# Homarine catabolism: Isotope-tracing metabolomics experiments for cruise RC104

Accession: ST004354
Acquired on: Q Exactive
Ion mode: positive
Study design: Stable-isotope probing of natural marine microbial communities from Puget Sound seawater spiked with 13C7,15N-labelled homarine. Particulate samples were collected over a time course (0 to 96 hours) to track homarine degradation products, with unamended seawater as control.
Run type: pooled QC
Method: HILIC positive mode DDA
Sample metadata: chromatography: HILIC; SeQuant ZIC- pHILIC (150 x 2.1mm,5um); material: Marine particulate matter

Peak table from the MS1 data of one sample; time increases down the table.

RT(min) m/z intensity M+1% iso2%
20.82 95.0495 2.1e5 - -
20.82 318.1117 1.3e5 12 18
20.82 180.1592 1.2e5 - -
20.84 119.0686 1.2e5 - -
20.96 166.0460 5.7e5 - -
21.24 166.0460 5.6e5 - -
21.31 95.0495 1.4e5 - -
21.31 102.0341 1.1e5 - -
21.54 73.0847 8.1e4 - -
21.61 95.0495 1.4e5 - -
22.03 119.0397 8.3e4 - -
22.03 237.9870 7.8e4 - -
22.10 95.0495 1.6e5 - -
22.72 95.0495 1.8e5 - -
22.75 119.0397 9.5e4 - -
22.79 143.0394 2.1e5 - -
22.91 119.0397 1.2e5 - -
22.98 95.0495 2.8e5 - -
23.05 143.0394 2.3e5 7 -
23.05 225.0204 1.6e5 - -
23.05 126.0412 8.2e4 - -
23.09 231.9827 1.1e5 27 29
23.12 183.0283 2.0e5 - -
23.12 269.0101 8.8e4 - -
23.17 75.1004 1.2e5 - -
23.17 98.0968 7.6e4 - -
23.19 239.0211 1.4e5 - -
23.21 123.0403 1.2e7 4 15
23.21 97.9917 1.7e6 - -
23.21 124.0411 1.6e6 6 -
23.21 82.0143 6.4e5 - -
23.21 118.0350 2.5e5 - -
23.24 141.0507 3.3e6 13 15
23.24 181.0306 7.7e5 - -
23.24 155.9817 3.2e5 - -
23.24 312.9998 2.8e5 23 29
23.24 182.0314 2.0e5 7 15
23.26 74.0970 2.8e6 - -
23.26 197.0083 3.4e5 4 14
23.26 199.0412 1.7e5 - -
